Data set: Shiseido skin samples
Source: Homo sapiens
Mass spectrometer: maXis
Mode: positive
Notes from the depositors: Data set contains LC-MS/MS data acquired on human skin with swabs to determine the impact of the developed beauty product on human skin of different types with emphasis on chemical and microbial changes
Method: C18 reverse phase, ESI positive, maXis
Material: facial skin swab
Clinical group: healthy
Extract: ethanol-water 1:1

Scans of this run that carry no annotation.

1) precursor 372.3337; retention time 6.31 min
big peaks, > 50 %: 283.262 | mid-size peaks, 15–50 %: 284.264 | small peaks, ≤ 15 %: 361.388,353.197,335.184,299.840,285.267,268.279,243.175,205.159,144.982

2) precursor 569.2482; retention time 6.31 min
big peaks, > 50 %: 566.339,489.304 | mid-size peaks, 15–50 %: 567.222,566.236,553.393,499.282,490.310,489.373,446.278,414.740,371.229,363.214,357.234,315.811,308.110,307.234,255.227,227.197,177.108,155.096,101.099,99.082

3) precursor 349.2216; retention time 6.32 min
big peaks, > 50 %: 347.227,331.216,308.897,286.847,198.050 | mid-size peaks, 15–50 %: 331.174,329.287,328.826,313.302,300.078,274.893,269.905,243.839,189.162,189.040,176.973,136.924 | small peaks, ≤ 15 %: 334.952,292.865

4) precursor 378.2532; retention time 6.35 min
big peaks, > 50 %: 140.040 | small peaks, ≤ 15 %: 369.364,359.916,339.164,338.900,320.262,314.883,312.166,311.242,308.907,303.379,276.241,264.871,254.129,223.140,189.163,185.817,142.030,141.042,140.125

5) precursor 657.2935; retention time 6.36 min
big peaks, > 50 %: 561.396 | mid-size peaks, 15–50 %: 562.409,375.242,117.091 | small peaks, ≤ 15 %: 577.368,569.124,545.374,522.114,489.554,369.696,339.211,319.192,305.878,297.165,269.173,233.074,209.006,197.055,169.108,137.131,133.083,131.066

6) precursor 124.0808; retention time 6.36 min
big peaks, > 50 %: 124.087,123.093 | mid-size peaks, 15–50 %: 123.955,123.052 | small peaks, ≤ 15 %: 124.038

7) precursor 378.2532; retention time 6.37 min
big peaks, > 50 %: 140.036 | small peaks, ≤ 15 %: 376.720,376.254,372.385,371.177,362.209,357.169,336.740,334.914,334.898,330.395,329.888,320.874,317.185,292.258,272.903,269.072,263.873,247.177,193.121,161.046,105.030

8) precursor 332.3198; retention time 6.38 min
big peaks, > 50 %: 240.268 | mid-size peaks, 15–50 %: 330.194,324.390,313.877,292.160,263.073,250.210,241.278,241.205,189.155,95.084,80.947 | small peaks, ≤ 15 %: 142.864

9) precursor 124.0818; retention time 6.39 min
big peaks, > 50 %: 124.085 | small peaks, ≤ 15 %: 107.071

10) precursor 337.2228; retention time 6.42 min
big peaks, > 50 %: 327.196,318.035,297.124,282.100,270.241,265.086,235.094,217.068,209.038,189.970 | mid-size peaks, 15–50 %: 325.196,323.113,279.236,203.050

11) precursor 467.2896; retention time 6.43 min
big peaks, > 50 %: 465.321,464.304,215.138 | mid-size peaks, 15–50 %: 465.739,464.803,449.936,418.003,414.180,392.729,382.220,371.209,340.140,329.879,315.193,289.165,282.884,259.091,255.231,241.114,228.065,133.082,117.086

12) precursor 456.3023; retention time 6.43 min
big peaks, > 50 %: 437.475,389.241,313.200,269.170,239.939,204.149,175.132,117.078,95.052 | mid-size peaks, 15–50 %: 439.364,422.840,389.865,360.371,359.864,331.211,268.887,243.871,233.184,182.889,145.016,135.088,81.024

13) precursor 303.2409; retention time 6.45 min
big peaks, > 50 %: 285.242 | mid-size peaks, 15–50 %: 211.201,161.059,111.112,95.083,85.103 | small peaks, ≤ 15 %: 291.758,286.259,258.203,253.072,239.067,229.208,212.228,138.138,137.132,126.857,109.100,97.113

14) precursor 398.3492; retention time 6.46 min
big peaks, > 50 %: 309.279 | small peaks, ≤ 15 %: 393.143,379.280,350.158,341.118,320.155,310.281,303.899,303.185,297.301,286.184,276.852,275.888,260.911,259.134,256.232,229.074,181.157,162.126,162.018,150.994,116.098

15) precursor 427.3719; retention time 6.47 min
big peaks, > 50 %: 324.326 | mid-size peaks, 15–50 %: 325.328 | small peaks, ≤ 15 %: 425.297,411.168,387.205,386.854,383.350,374.898,367.364,365.294,363.259,341.697,340.894,326.337,325.295,324.363,292.903,289.363,287.194,164.024,103.044

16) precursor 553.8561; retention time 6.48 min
big peaks, > 50 %: 551.352,545.363,543.380,461.790,177.113,169.194,133.083,113.133,99.115 | mid-size peaks, 15–50 %: 507.257,437.322,346.311,323.385,321.118,258.256,257.258,247.171,238.176,213.217,134.103,117.091,101.104

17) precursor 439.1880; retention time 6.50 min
big peaks, > 50 %: 421.196,377.256,359.243 | mid-size peaks, 15–50 %: 432.811,319.212,280.184,261.178 | small peaks, ≤ 15 %: 433.185,422.200,389.861,380.237,345.187,342.248,340.325,310.200,265.176,259.159,242.162,241.140,212.935,179.116,157.085

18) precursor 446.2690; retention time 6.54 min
big peaks, > 50 %: 444.281,443.778,333.184,169.192 | mid-size peaks, 15–50 %: 444.354,420.325,419.215,377.217,351.207,334.195,316.221,289.158,277.096,255.239,199.152,199.126,196.977,133.083,111.069,90.065,89.057,83.942

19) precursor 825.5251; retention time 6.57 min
big peaks, > 50 %: 823.493 | mid-size peaks, 15–50 %: 823.008,821.592,754.391,742.171,709.439,665.410,652.168,559.048,472.024,458.388,427.003,385.179,365.135,349.192,331.182,313.996,284.173,261.137,133.084,129.089,85.101

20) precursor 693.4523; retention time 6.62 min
big peaks, > 50 %: 691.468,691.353,367.299,366.289,351.252 | mid-size peaks, 15–50 %: 691.401,690.562,689.937,668.898,645.368,562.403,442.181,390.010,368.306,318.260,307.154,262.216,239.157,237.056,232.128,177.111,117.094

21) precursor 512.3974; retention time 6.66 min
big peaks, > 50 %: 495.389 | mid-size peaks, 15–50 %: 496.391,327.197,177.111,133.084 | small peaks, ≤ 15 %: 510.241,509.415,507.502,506.603,499.436,498.495,462.095,399.336,349.073,301.274,257.250,221.141,213.230,206.161,189.115,157.074,117.091

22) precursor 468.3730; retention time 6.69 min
big peaks, > 50 %: 452.359,451.364 | mid-size peaks, 15–50 %: 468.376,451.318,448.309,434.332,429.210,409.205,379.321,378.813,326.867,311.196,281.250,258.285,239.151,237.213,233.072,208.187,173.128,140.083,139.075,133.085

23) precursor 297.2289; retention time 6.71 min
big peaks, > 50 %: 278.895,266.999,235.090,225.116,207.166,171.133,151.107,125.133,115.037 | mid-size peaks, 15–50 %: 195.176,160.816,149.981,95.079

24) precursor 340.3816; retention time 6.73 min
big peaks, > 50 %: 296.291,200.234 | mid-size peaks, 15–50 %: 321.886,321.196,312.121,308.080,295.230,189.043 | small peaks, ≤ 15 %: 298.274,286.985,276.179,194.905,185.030

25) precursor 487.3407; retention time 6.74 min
big peaks, > 50 %: 485.825,485.338,461.756,457.993,451.855,445.514,443.337,437.849,388.267,388.198,331.043,310.914,299.247,289.174,281.188,279.226,257.830,233.080,159.008,117.091,107.058,82.034

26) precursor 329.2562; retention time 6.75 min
big peaks, > 50 %: 237.220,219.209 | mid-size peaks, 15–50 %: 311.260,255.230 | small peaks, ≤ 15 %: 312.267,293.183,258.126,238.230,220.216,213.182,163.147,153.126,137.134,135.114,123.117,121.098,115.072,109.114,109.096,97.064,95.084,81.068

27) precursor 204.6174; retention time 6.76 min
big peaks, > 50 %: 167.024,149.011,131.000 | mid-size peaks, 15–50 %: 202.119,184.127,175.095,169.156,95.086 | small peaks, ≤ 15 %: 185.070,185.027,168.029,150.011,135.114,121.103

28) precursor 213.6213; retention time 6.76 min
big peaks, > 50 %: 193.119,167.023 | mid-size peaks, 15–50 %: 212.088,212.026,211.122,185.032,177.155,169.162,137.132,97.065,94.017 | small peaks, ≤ 15 %: 168.026,165.898

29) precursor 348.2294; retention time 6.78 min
big peaks, > 50 %: 329.201,237.219,223.046,93.067 | mid-size peaks, 15–50 %: 339.384,331.296,330.206,329.877,320.899,311.267,311.184,299.067,294.177,282.336,261.181,224.892,165.073,164.110,137.140,130.998,121.101,107.082

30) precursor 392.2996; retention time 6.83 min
big peaks, > 50 %: 377.319,245.070,140.033 | mid-size peaks, 15–50 %: 260.739,189.089 | small peaks, ≤ 15 %: 313.196

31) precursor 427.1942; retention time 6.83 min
big peaks, > 50 %: 425.289,337.203,230.081,86.096 | mid-size peaks, 15–50 %: 387.024,363.287,355.224,347.254,319.214,258.186,253.187,251.178,239.154,209.111,183.893,160.947,142.936,112.118 | small peaks, ≤ 15 %: 425.385,366.206,353.236,336.058

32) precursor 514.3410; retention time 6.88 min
big peaks, > 50 %: 505.331,447.290,389.249,331.211,291.217,233.170,117.090 | mid-size peaks, 15–50 %: 503.321,390.252,388.247,355.743,314.202,313.194,255.157,252.983,251.185,234.178,197.046,175.127,157.097,115.077,81.027

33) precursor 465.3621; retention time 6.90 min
big peaks, > 50 %: 283.175 | mid-size peaks, 15–50 %: 383.314,177.111,133.085,89.058 | small peaks, ≤ 15 %: 454.726,412.707,359.241,352.826,343.245,338.892,315.212,284.182,269.183,257.238,239.145,226.901,213.222,203.044,196.126,134.087,109.098

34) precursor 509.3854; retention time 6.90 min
big peaks, > 50 %: 327.201 | mid-size peaks, 15–50 %: 493.369,177.111 | small peaks, ≤ 15 %: 507.511,491.311,490.071,476.290,462.991,453.302,451.486,392.178,328.191,319.198,317.133,279.237,233.166,212.917,195.142,182.125,154.124,134.093,125.096

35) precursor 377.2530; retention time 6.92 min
big peaks, > 50 %: 195.120 | mid-size peaks, 15–50 %: 89.057 | small peaks, ≤ 15 %: 358.187,319.292,312.368,287.249,257.116,196.947,151.096,105.070,89.075,83.085

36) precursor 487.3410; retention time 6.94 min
big peaks, > 50 %: 485.325,485.246 | mid-size peaks, 15–50 %: 477.166,469.295,467.206,464.513,462.248,443.384,404.272,390.881,365.324,333.249,333.189,293.195,263.043,259.171,241.064,227.123,225.018,195.127,195.096,133.088

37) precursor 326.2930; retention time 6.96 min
big peaks, > 50 %: 303.184 | mid-size peaks, 15–50 %: 321.193,309.272,308.292,285.177 | small peaks, ≤ 15 %: 324.297,324.190,309.304,305.060,296.977,278.082,267.154,267.015,258.228,248.239,221.220,177.164,153.125,135.117,110.110,97.100,95.085

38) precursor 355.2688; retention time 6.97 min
big peaks, > 50 %: 353.272,353.152,331.300,308.904,303.190,297.139,277.108,195.098,181.085,95.016,77.013 | mid-size peaks, 15–50 %: 349.330,339.225,338.889,337.090,326.196,281.253,264.247,263.228,111.082 | small peaks, ≤ 15 %: 313.321,285.223

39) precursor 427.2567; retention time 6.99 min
big peaks, > 50 %: 347.316 | mid-size peaks, 15–50 %: 348.318,151.093,133.084 | small peaks, ≤ 15 %: 425.245,411.310,400.205,379.229,365.324,349.164,325.321,324.153,298.140,291.188,265.255,253.106,216.168,200.043,197.237,160.007,109.103,95.014

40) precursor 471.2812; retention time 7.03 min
big peaks, > 50 %: 391.341 | mid-size peaks, 15–50 %: 392.346 | small peaks, ≤ 15 %: 469.270,396.950,394.343,393.345,375.201,359.248,315.269,285.276,283.256,245.870,245.042,239.236,229.040,202.105,195.122,186.135,151.104,141.172,133.084,89.054

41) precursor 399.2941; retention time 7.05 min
big peaks, > 50 %: 149.022 | mid-size peaks, 15–50 %: 397.193,314.136,296.131,267.086,266.079,252.060,240.101 | small peaks, ≤ 15 %: 346.196,328.200,311.300,269.112,240.064,233.135,222.055,220.181,196.052,195.082,191.072,164.069,149.053,85.100

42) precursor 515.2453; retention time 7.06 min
big peaks, > 50 %: 435.370 | mid-size peaks, 15–50 %: 395.312,239.160 | small peaks, ≤ 15 %: 513.361,490.267,481.336,450.266,437.373,436.378,420.210,413.919,347.172,320.232,311.204,286.311,207.047,197.227,192.958,177.112,151.094,131.069,128.150

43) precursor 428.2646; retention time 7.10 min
big peaks, > 50 %: 162.019 | small peaks, ≤ 15 %: 411.293,385.218,381.225,360.250,325.322,325.198,324.322,313.239,307.267,301.130,299.178,284.262,284.179,283.254,262.165,231.986,223.147,211.114,192.971,177.126,164.026

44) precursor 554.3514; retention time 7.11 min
big peaks, > 50 %: 545.365,473.315,448.274,447.293,444.244,389.249,331.213,329.196,315.218,244.169,215.146,186.125,175.134,117.091 | mid-size peaks, 15–50 %: 552.845,525.862,525.606,505.341,359.236,337.171,191.124,118.096

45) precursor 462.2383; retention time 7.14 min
big peaks, > 50 %: 460.301,444.246 | mid-size peaks, 15–50 %: 445.258 | small peaks, ≤ 15 %: 460.256,446.285,446.245,444.756,443.228,427.244,343.256,324.326,307.232,283.265,283.164,268.981,249.164,229.204,193.977,190.966,177.976,90.061,89.056

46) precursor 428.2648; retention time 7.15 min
big peaks, > 50 %: 162.019 | small peaks, ≤ 15 %: 377.225,324.326,293.956,215.127,195.126,177.109,163.018,151.090,89.059

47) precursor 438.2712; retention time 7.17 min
big peaks, > 50 %: 436.267,435.790,428.305,427.298,414.773,369.232,330.208,254.151,237.135,235.060,188.099,178.116,133.086,117.088,112.121,111.124,109.096,89.056 | mid-size peaks, 15–50 %: 350.282,330.741,239.147,123.113

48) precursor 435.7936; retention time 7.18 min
big peaks, > 50 %: 417.342,377.213,256.262,254.150,251.081,233.069,191.185,179.114,133.087,89.059 | mid-size peaks, 15–50 %: 433.363,427.791,419.344,418.362,329.694,232.132,215.173,205.122,197.231,111.115,101.093,85.109

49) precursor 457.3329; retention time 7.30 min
big peaks, > 50 %: 455.331,421.341 | mid-size peaks, 15–50 %: 455.787,455.485,455.417,455.279,439.036,431.281,425.114,399.723,382.017,352.356,337.197,330.293,313.269,311.252,233.167,215.221,187.146,157.118,133.082,115.112

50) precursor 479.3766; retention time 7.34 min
big peaks, > 50 %: 283.178,133.084 | mid-size peaks, 15–50 %: 476.312,463.256,462.251,444.247,435.363,420.245,419.231,391.342,364.181,308.108,285.287,284.690,251.124,197.223,177.113,134.088,133.126,125.135,111.114 | small peaks, ≤ 15 %: 89.056

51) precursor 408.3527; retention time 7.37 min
big peaks, > 50 %: 391.342,140.037 | mid-size peaks, 15–50 %: 406.298,392.349 | small peaks, ≤ 15 %: 406.235,393.378,393.344,324.319,285.278,195.121,195.007,177.111,151.097,142.050,142.033,141.043,133.083,132.140,127.089,89.058

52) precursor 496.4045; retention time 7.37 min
big peaks, > 50 %: 496.409,480.392,479.391,451.260,385.198,379.284,365.182,341.155,311.296,297.255,286.183,283.181 | mid-size peaks, 15–50 %: 481.402,449.000,345.233,335.286,331.297,311.258,277.216,237.091,222.906,101.058

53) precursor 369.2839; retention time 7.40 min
big peaks, > 50 %: 367.280 | small peaks, ≤ 15 %: 367.228,351.870,349.206,333.126,328.200,297.274,234.889,219.036,195.213

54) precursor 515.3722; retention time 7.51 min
big peaks, > 50 %: 309.272 | mid-size peaks, 15–50 %: 513.442,513.380,513.346,492.802,479.197,451.324,451.262,420.805,415.305,363.163,353.243,331.254,280.899,273.798,255.229,235.153,223.149,177.109,161.044,117.089,85.101

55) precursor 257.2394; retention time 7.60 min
big peaks, > 50 %: 233.901,208.013,201.196,199.022,174.153,103.077,95.083,89.058,81.068 | mid-size peaks, 15–50 %: 173.156,153.127,111.110 | small peaks, ≤ 15 %: 83.045

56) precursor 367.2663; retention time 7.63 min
big peaks, > 50 %: 365.272,349.187,311.250,309.301,301.207,285.149,247.235,191.180,137.132 | mid-size peaks, 15–50 %: 354.844,349.236,295.934,261.037

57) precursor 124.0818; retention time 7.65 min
big peaks, > 50 %: 83.059

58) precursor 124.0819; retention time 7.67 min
big peaks, > 50 %: 122.063

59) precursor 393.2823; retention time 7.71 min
big peaks, > 50 %: 390.234,372.199,288.088,187.028,179.179,142.122 | mid-size peaks, 15–50 %: 343.709,282.875 | small peaks, ≤ 15 %: 336.332

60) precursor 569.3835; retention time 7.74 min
big peaks, > 50 %: 551.450 | mid-size peaks, 15–50 %: 566.466,532.350,530.933,475.282,410.185,397.740,391.179,361.346,329.306,285.284,284.273,259.154,258.985,237.163,221.141,207.140,201.164,199.166,175.148,133.084,117.085
